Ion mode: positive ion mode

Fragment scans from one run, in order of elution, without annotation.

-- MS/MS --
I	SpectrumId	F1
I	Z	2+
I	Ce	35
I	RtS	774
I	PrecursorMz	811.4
#m/e | rel_int [%]
308.3 | 4
666.2 | 11
666.9 | 4
679.9 | 20
680.6 | 52
722.9 | 15
723.6 | 4
727.9 | 7
736.4 | 30
737.1 | 100
788.3 | 13
789.0 | 9
793.7 | 12
802.0 | 3
995.5 | 5
1065.5 | 6
1066.5 | 10
1164.5 | 10
1165.5 | 16
1166.4 | 5
1221.6 | 4
1222.6 | 6

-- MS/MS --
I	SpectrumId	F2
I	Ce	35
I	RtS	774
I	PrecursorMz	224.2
#m/e | rel_int [%]
122.2 | 15
124.2 | 5
148.2 | 4
150.3 | 4
153.3 | 4
154.2 | 12
165.4 | 13
177.2 | 7
178.3 | 56
183.0 | 78
186.9 | 4
189.3 | 4
193.1 | 7
194.2 | 6
194.9 | 4
196.2 | 44
201.0 | 15
203.3 | 4
206.2 | 45
207.3 | 100
214.8 | 4
216.1 | 5

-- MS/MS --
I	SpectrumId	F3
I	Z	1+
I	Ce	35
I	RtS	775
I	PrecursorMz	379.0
#m/e | rel_int [%]
310.0 | 30
311.0 | 100

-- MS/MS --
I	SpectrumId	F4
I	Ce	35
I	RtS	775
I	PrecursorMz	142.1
#m/e | rel_int [%]
60.2 | 3
70.3 | 2
97.6 | 4
98.3 | 12
100.4 | 2
114.1 | 10
121.6 | 100
124.3 | 7
125.3 | 3
130.4 | 38
132.6 | 3
133.2 | 6
139.5 | 2

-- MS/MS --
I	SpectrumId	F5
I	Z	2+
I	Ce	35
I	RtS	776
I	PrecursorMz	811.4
#m/e | rel_int [%]
666.2 | 12
666.9 | 4
680.2 | 53
681.0 | 15
722.8 | 14
723.5 | 3
728.0 | 8
736.8 | 100
737.5 | 39
788.5 | 25
793.4 | 10
794.2 | 9
802.5 | 3
995.5 | 4
1065.4 | 4
1066.4 | 9
1164.4 | 9
1165.4 | 20
1166.3 | 6
1221.8 | 5
1222.6 | 8
1223.6 | 3

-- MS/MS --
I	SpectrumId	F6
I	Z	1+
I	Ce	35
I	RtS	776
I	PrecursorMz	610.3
#m/e | rel_int [%]
174.2 | 2
195.2 | 16
196.2 | 7
224.2 | 3
236.2 | 8
237.2 | 3
337.2 | 3
365.2 | 10
366.3 | 13
368.2 | 11
369.1 | 9
397.2 | 66
398.3 | 100
435.2 | 3
436.2 | 11
437.2 | 11
448.2 | 77
449.2 | 97
577.3 | 9
578.2 | 32
592.2 | 6
593.3 | 4

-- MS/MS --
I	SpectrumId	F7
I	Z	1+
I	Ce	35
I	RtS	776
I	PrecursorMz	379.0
#m/e | rel_int [%]
310.0 | 31
311.0 | 100

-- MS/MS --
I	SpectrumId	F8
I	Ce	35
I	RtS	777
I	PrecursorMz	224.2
#m/e | rel_int [%]
122.1 | 11
146.2 | 4
152.7 | 4
154.2 | 6
161.3 | 4
165.1 | 27
166.1 | 4
168.0 | 7
173.4 | 8
178.3 | 83
181.1 | 5
182.9 | 67
196.2 | 40
200.5 | 9
201.6 | 7
203.2 | 12
206.2 | 42
207.2 | 100
208.2 | 11
214.8 | 20
215.5 | 6
224.3 | 4

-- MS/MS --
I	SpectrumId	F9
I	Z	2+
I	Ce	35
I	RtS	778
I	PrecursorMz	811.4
#m/e | rel_int [%]
666.2 | 14
666.9 | 6
671.7 | 4
680.3 | 82
681.4 | 3
723.0 | 18
727.8 | 6
728.6 | 5
736.8 | 100
737.5 | 38
788.4 | 27
793.6 | 8
794.4 | 6
801.8 | 4
995.5 | 4
1065.4 | 5
1066.5 | 10
1164.5 | 10
1165.4 | 22
1166.6 | 6
1221.6 | 4
1222.6 | 7

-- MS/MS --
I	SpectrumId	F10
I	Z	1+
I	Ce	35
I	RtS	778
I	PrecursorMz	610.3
#m/e | rel_int [%]
174.2 | 3
192.2 | 3
195.1 | 17
196.2 | 7
236.2 | 8
237.2 | 4
365.2 | 7
366.2 | 14
368.0 | 14
369.2 | 11
380.4 | 3
397.2 | 71
398.3 | 99
435.3 | 3
436.2 | 11
437.2 | 11
448.2 | 82
449.2 | 100
577.3 | 11
578.3 | 37
592.4 | 4
593.2 | 3

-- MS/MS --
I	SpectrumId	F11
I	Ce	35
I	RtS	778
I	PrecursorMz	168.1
#m/e | rel_int [%]
151.1 | 100

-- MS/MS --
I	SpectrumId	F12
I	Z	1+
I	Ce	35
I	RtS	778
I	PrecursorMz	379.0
#m/e | rel_int [%]
310.2 | 43
311.0 | 100

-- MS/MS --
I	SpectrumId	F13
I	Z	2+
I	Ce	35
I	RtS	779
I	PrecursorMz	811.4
#m/e | rel_int [%]
439.3 | 3
665.8 | 4
666.5 | 14
680.2 | 51
680.9 | 14
722.8 | 17
723.5 | 4
728.0 | 7
736.8 | 100
737.4 | 34
788.5 | 22
793.3 | 5
794.0 | 8
995.5 | 3
1065.6 | 5
1066.5 | 8
1067.5 | 3
1164.5 | 8
1165.5 | 20
1166.6 | 8
1221.6 | 4
1222.6 | 8

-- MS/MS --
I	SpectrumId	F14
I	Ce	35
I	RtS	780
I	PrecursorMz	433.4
#m/e | rel_int [%]
151.1 | 5
199.2 | 100
205.1 | 4
219.2 | 5
226.0 | 6
271.0 | 15
277.2 | 6
292.8 | 5
301.4 | 4
314.3 | 10
345.3 | 9
352.6 | 5
381.2 | 4
386.9 | 5
388.5 | 8
389.3 | 61
390.2 | 6
397.0 | 5
399.2 | 7
406.3 | 5
410.2 | 6
415.1 | 27

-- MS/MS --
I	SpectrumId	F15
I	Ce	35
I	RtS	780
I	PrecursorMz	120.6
#m/e | rel_int [%]
72.4 | 7
74.3 | 8
76.1 | 3
77.2 | 10
89.1 | 3
91.2 | 3
92.1 | 28
93.3 | 11
97.1 | 5
98.8 | 4
99.8 | 100
100.6 | 4
102.3 | 14
104.1 | 3
108.6 | 51
109.2 | 4
111.2 | 73
111.8 | 13

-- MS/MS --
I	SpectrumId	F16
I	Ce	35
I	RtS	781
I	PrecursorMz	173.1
#m/e | rel_int [%]
57.4 | 7
59.4 | 6
69.3 | 20
81.3 | 6
99.2 | 18
115.3 | 6
117.3 | 10
127.3 | 19
128.2 | 8
130.6 | 15
131.5 | 33
132.3 | 37
143.2 | 5
145.3 | 25
150.2 | 68
151.3 | 11
152.3 | 16
155.1 | 100
156.2 | 34
160.9 | 10
164.1 | 18
164.9 | 5

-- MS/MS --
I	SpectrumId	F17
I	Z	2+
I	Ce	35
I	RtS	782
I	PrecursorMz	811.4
#m/e | rel_int [%]
308.2 | 4
439.0 | 2
666.4 | 18
680.2 | 49
680.9 | 18
722.9 | 21
728.0 | 4
728.7 | 5
736.8 | 100
737.4 | 26
788.5 | 22
793.6 | 13
994.4 | 2
995.5 | 5
1065.4 | 4
1066.5 | 7
1067.5 | 3
1164.5 | 8
1165.5 | 20
1166.5 | 8
1221.5 | 4
1222.6 | 7

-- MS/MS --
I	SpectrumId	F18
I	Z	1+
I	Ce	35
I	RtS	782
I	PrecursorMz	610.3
#m/e | rel_int [%]
174.1 | 3
192.2 | 3
195.1 | 19
196.1 | 5
236.1 | 6
237.1 | 5
337.3 | 4
365.3 | 7
366.3 | 11
368.3 | 8
369.3 | 13
397.2 | 57
398.2 | 100
434.3 | 3
435.5 | 4
436.2 | 9
437.2 | 13
448.2 | 60
449.3 | 100
577.2 | 4
578.2 | 37
592.2 | 5

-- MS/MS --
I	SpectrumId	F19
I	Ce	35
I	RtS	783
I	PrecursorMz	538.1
#m/e | rel_int [%]
231.1 | 8
306.0 | 14
317.0 | 7
334.1 | 100
409.1 | 60
520.1 | 12

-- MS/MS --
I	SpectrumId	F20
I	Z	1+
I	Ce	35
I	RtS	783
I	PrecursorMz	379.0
#m/e | rel_int [%]
310.1 | 39
311.0 | 100

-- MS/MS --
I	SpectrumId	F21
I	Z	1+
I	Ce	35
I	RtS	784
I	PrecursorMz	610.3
#m/e | rel_int [%]
195.2 | 16
196.3 | 7
236.3 | 10
237.3 | 3
365.2 | 8
366.3 | 12
368.2 | 9
369.2 | 11
380.3 | 3
381.3 | 3
397.2 | 57
398.2 | 90
434.2 | 3
435.5 | 4
436.2 | 7
437.2 | 13
448.2 | 62
449.2 | 100
577.5 | 9
578.3 | 33
592.1 | 4
593.2 | 3

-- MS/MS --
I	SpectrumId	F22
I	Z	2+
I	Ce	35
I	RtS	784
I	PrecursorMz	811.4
#m/e | rel_int [%]
666.1 | 12
666.9 | 5
679.8 | 9
680.4 | 57
722.8 | 13
723.5 | 5
728.0 | 3
736.8 | 100
737.5 | 31
788.6 | 19
793.6 | 11
794.5 | 3
801.9 | 3
994.5 | 3
995.5 | 3
1066.5 | 7
1067.4 | 3
1164.5 | 8
1165.6 | 19
1166.5 | 6
1221.5 | 4
1222.6 | 7

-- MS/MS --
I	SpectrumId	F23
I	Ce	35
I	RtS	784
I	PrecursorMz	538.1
#m/e | rel_int [%]
231.1 | 6
306.1 | 14
317.1 | 6
334.0 | 100
409.1 | 59
520.2 | 10

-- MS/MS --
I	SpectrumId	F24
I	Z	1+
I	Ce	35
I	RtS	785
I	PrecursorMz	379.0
#m/e | rel_int [%]
288.6 | 2
310.0 | 32
311.0 | 100

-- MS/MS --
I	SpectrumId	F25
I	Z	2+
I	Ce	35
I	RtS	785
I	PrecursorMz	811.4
#m/e | rel_int [%]
308.2 | 2
666.5 | 13
680.2 | 45
681.0 | 12
722.8 | 14
723.5 | 2
728.0 | 8
736.3 | 15
737.0 | 100
788.3 | 13
788.9 | 8
793.6 | 10
994.5 | 3
995.4 | 3
1065.6 | 5
1066.5 | 5
1164.5 | 8
1165.5 | 17
1166.6 | 6
1221.6 | 3
1222.6 | 8
1223.6 | 4

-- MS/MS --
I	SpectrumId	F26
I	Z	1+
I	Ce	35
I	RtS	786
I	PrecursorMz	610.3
#m/e | rel_int [%]
174.3 | 3
195.2 | 16
196.2 | 5
236.2 | 6
237.3 | 4
337.2 | 2
365.2 | 8
366.3 | 12
368.3 | 8
369.1 | 10
380.2 | 2
397.2 | 60
398.2 | 100
435.2 | 3
436.1 | 12
437.2 | 12
448.2 | 64
449.2 | 87
577.3 | 6
578.2 | 39
592.3 | 4
593.2 | 4

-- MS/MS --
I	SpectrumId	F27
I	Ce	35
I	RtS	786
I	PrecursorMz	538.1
#m/e | rel_int [%]
231.2 | 7
306.1 | 14
317.1 | 6
334.0 | 100
409.1 | 60
520.1 | 12

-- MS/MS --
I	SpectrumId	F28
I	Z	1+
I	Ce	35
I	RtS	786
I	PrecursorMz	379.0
#m/e | rel_int [%]
310.0 | 35
311.0 | 100

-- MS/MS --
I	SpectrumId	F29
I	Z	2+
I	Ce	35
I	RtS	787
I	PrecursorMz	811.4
#m/e | rel_int [%]
666.2 | 14
666.9 | 4
680.2 | 55
681.0 | 12
722.8 | 18
727.6 | 3
728.5 | 3
736.7 | 100
737.4 | 22
788.2 | 18
788.9 | 4
793.3 | 6
794.0 | 6
801.8 | 3
995.4 | 3
1065.5 | 4
1066.4 | 5
1164.5 | 14
1165.5 | 14
1166.6 | 4
1221.6 | 4
1222.6 | 6

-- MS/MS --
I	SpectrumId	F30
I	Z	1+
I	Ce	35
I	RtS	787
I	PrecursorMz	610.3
#m/e | rel_int [%]
174.1 | 3
195.2 | 16
196.1 | 7
236.2 | 7
337.2 | 3
365.2 | 9
366.3 | 14
368.4 | 5
369.3 | 11
397.3 | 69
398.3 | 99
414.2 | 3
435.5 | 5
436.3 | 9
437.1 | 12
448.2 | 62
449.3 | 100
577.4 | 7
578.2 | 31
581.2 | 3
592.2 | 6
593.3 | 4
